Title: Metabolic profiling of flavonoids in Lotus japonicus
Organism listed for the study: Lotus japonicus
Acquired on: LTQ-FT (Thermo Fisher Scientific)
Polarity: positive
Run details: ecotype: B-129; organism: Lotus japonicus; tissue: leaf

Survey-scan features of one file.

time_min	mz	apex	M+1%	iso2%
34.85	641.0560	1.1e4	-	-
34.85	788.2970	7.6e3	-	-
34.87	903.2545	2.7e4	40	-
34.87	617.1477	1.5e4	-	-
34.89	687.3620	1.9e4	70	-
34.89	896.1716	1.2e4	-	-
34.89	1043.6075	1.1e4	-	-
34.89	1043.7318	1.1e4	-	-
34.89	640.8053	1.1e4	-	-
34.89	925.2360	8.6e3	61	-
34.89	451.1209	8.4e3	-	-
34.89	513.1943	7.8e3	-	-
34.90	235.1803	2.5e4	20	-
34.90	927.9845	1.1e4	-	-
34.90	448.1008	8.7e3	38	-
34.92	769.5807	1.1e4	-	-
34.94	918.1822	2.2e4	42	28
34.94	743.3729	8.0e3	-	-
34.97	759.3529	9.8e3	-	-
34.97	790.1871	8.3e3	-	-
34.97	373.2220	7.7e3	-	-
34.97	379.0384	7.7e3	-	-
35.00	791.2574	2.0e4	38	-
35.00	584.2911	2.0e4	23	-
35.00	308.0005	2.0e4	18	-
35.00	549.2433	8.5e3	-	-
35.02	1129.3380	1.8e4	55	-
35.04	751.2649	2.2e4	39	-
35.04	589.2465	1.4e4	31	-
35.04	915.3977	1.1e4	42	-
35.04	763.3782	1.1e4	-	-
35.04	633.1424	8.7e3	-	-
35.05	539.2333	2.0e4	-	-
35.05	593.1863	1.0e4	-	-
35.05	575.1757	9.0e3	-	-
35.07	642.2390	8.0e3	36	-
35.12	911.2806	1.5e4	48	-
35.12	572.2393	8.7e3	-	-
35.16	271.1878	2.3e4	-	-
35.16	763.5791	1.4e4	-	-
35.16	304.6403	1.1e4	-	-
35.17	235.1803	2.0e4	-	-
35.17	736.9701	8.7e3	-	-
35.18	370.6083	1.7e4	31	-
35.18	686.1783	1.6e4	51	-
35.18	247.0769	1.1e4	-	-
35.18	247.0748	8.7e3	-	-
35.18	779.1790	8.6e3	34	-
35.18	737.1707	8.4e3	-	-
35.18	834.2232	7.8e3	77	-
35.20	594.1816	1.6e4	30	-
35.20	599.1372	8.6e3	-	-
35.20	677.1800	7.7e3	-	-
35.23	955.1841	1.0e4	50	-
35.25	1025.3094	8.3e3	-	-
35.27	279.0862	1.5e4	-	-
35.27	405.2100	9.0e3	38	-
35.28	1003.3278	2.8e4	59	-
35.28	951.1887	2.8e4	39	43
35.28	612.1464	2.3e4	50	-
35.28	306.0802	1.1e4	23	-
35.28	304.6420	8.4e3	37	-
35.28	620.6477	7.8e3	-	-
35.30	760.2044	2.6e4	34	-
35.30	944.1976	2.5e4	33	-
35.30	314.1229	8.8e3	-	-
35.31	928.2256	2.7e4	-	-
35.31	565.1428	9.2e3	-	-
35.31	316.0703	7.7e3	-	-
35.31	954.1880	7.5e3	-	-
35.33	805.2154	1.9e4	51	-
35.33	881.2137	1.7e4	44	-
35.33	811.9186	1.7e4	-	-
35.33	632.1366	1.2e4	-	-
35.33	618.1476	1.2e4	-	-
35.35	859.2316	2.2e4	45	-
35.35	350.1445	9.2e3	-	-
35.36	308.0005	1.9e4	-	-
35.36	587.1369	1.8e4	26	-
35.36	613.6645	1.2e4	-	-
35.36	929.2288	1.0e4	-	-
35.38	1129.3382	2.3e4	65	27
35.38	871.2860	1.7e4	64	-
35.38	817.9880	9.0e3	-	-
35.39	711.2238	2.0e4	30	-
35.39	760.7062	1.9e4	-	-
35.39	465.1182	1.0e4	-	-
35.39	306.0806	9.8e3	-	-
35.39	911.2596	7.9e3	-	-
35.39	1151.3190	7.6e3	-	-
35.41	314.1233	2.7e4	18	-
35.41	659.0951	2.6e4	35	-
35.41	1143.3279	1.7e4	69	-
35.41	812.9901	1.2e4	-	-
35.41	307.5849	8.4e3	29	-
35.43	235.1803	2.1e4	-	-
35.43	615.1547	2.1e4	30	-
35.43	304.6407	1.4e4	36	-
35.43	818.9812	1.3e4	48	42
35.43	405.2076	1.1e4	-	-
35.43	624.1920	8.2e3	42	-
35.44	309.9975	1.9e4	19	-
35.44	625.1759	1.2e4	36	-
35.44	820.3127	9.0e3	-	-
35.46	316.0704	9.2e3	-	-
35.48	517.2641	1.2e4	-	-
35.49	557.2566	2.1e4	20	-
35.49	297.0968	1.7e4	-	-
35.49	552.3011	1.1e4	-	-
35.53	621.1787	1.7e4	32	-
35.53	599.1841	1.2e4	22	-
35.53	581.1863	8.9e3	-	-
35.53	1163.3949	8.5e3	-	-
35.54	271.1878	2.5e4	-	-
35.56	309.9975	2.3e4	-	-
35.56	308.0004	2.0e4	-	-
35.56	647.1937	8.9e3	-	-
35.58	802.2758	1.9e4	38	-
35.58	807.2311	1.2e4	-	-
35.58	839.2730	8.3e3	-	-
35.59	785.2493	1.5e4	-	-
35.59	642.2387	9.1e3	44	-
35.61	249.2059	1.9e4	19	-
35.61	1070.6810	8.9e3	-	-
35.61	997.4841	7.6e3	-	-
35.62	999.5682	1.7e4	-	-
35.62	937.1601	1.1e4	-	-
35.62	937.0345	7.7e3	-	-
35.64	543.1835	2.5e4	31	-
35.64	235.1803	2.3e4	21	-
35.64	1127.3331	1.2e4	64	-
35.64	1362.5929	1.1e4	-	-
35.64	503.1821	8.9e3	-	-
35.64	1249.0411	8.6e3	-	-
35.67	309.9976	1.8e4	-	-
35.67	340.5836	1.5e4	25	-
35.67	999.4364	8.5e3	-	-
35.69	1071.1111	2.1e4	-	-
35.69	937.2849	1.6e4	-	-
35.69	1249.2108	1.4e4	-	-
35.69	937.0978	1.2e4	-	-
35.69	1152.9644	1.1e4	-	-
35.69	1071.3965	9.3e3	-	-
35.69	1249.1265	8.4e3	-	-
35.71	675.1892	1.5e4	-	-
35.71	1153.0411	1.0e4	-	-
35.71	320.1121	7.6e3	28	-
35.72	1071.0390	2.5e4	-	-
35.72	308.0005	2.1e4	-	-
35.72	1070.8241	2.1e4	66	-
35.72	249.2058	2.1e4	-	-
35.72	1153.1184	1.9e4	-	-
35.72	999.5040	1.5e4	107	-
35.72	1070.7534	1.4e4	144	-
35.72	340.5834	1.2e4	-	-
35.72	1000.0380	9.7e3	-	-
35.72	1362.6859	8.8e3	-	-
35.74	1070.8963	2.2e4	-	-
35.74	635.1967	1.4e4	40	-
35.74	882.1506	1.1e4	-	-
35.74	677.1162	9.9e3	-	-
35.74	1000.1058	7.5e3	-	-
35.76	1153.6572	1.2e4	-	-
35.76	937.2228	8.7e3	-	-
35.76	997.3405	7.5e3	-	-
35.77	1153.3495	2.6e4	-	-
35.77	1153.2725	2.5e4	-	-
35.77	1153.4263	1.5e4	-	-
35.77	374.1445	1.5e4	21	-
35.77	1153.5038	1.3e4	-	-
35.77	1153.5802	1.3e4	-	-
35.77	937.1605	1.1e4	-	-
35.77	1249.5460	8.1e3	-	-
35.77	848.7017	7.8e3	-	-
35.79	943.3445	1.5e4	-	-
35.79	1249.2949	1.4e4	-	-
35.79	999.9040	1.1e4	-	-
35.79	1249.3772	1.1e4	-	-
35.79	1249.6277	8.6e3	-	-
35.79	623.1969	7.5e3	-	-
35.81	999.7040	2.5e4	-	-
35.81	540.6121	1.5e4	77	-
35.81	577.1550	1.4e4	30	-
35.81	937.5361	8.9e3	-	-
35.82	594.1815	2.8e4	30	-
35.82	999.7710	2.0e4	-	-
35.82	1153.1944	1.6e4	-	-
35.82	937.4116	1.2e4	-	-
35.82	1153.7332	8.6e3	-	-
35.82	989.8166	8.3e3	-	-
35.82	999.3703	7.7e3	-	-
35.84	999.9701	8.1e3	-	-
35.86	599.1369	1.3e4	33	-
35.87	549.1238	7.9e3	33	-
35.89	1153.5811	8.3e3	-	-
35.93	249.2058	1.6e4	-	-
35.94	1071.1817	1.4e4	-	-
35.94	944.3482	8.6e3	-	-
35.96	343.0892	8.8e3	-	-
35.99	413.6307	1.2e4	40	-
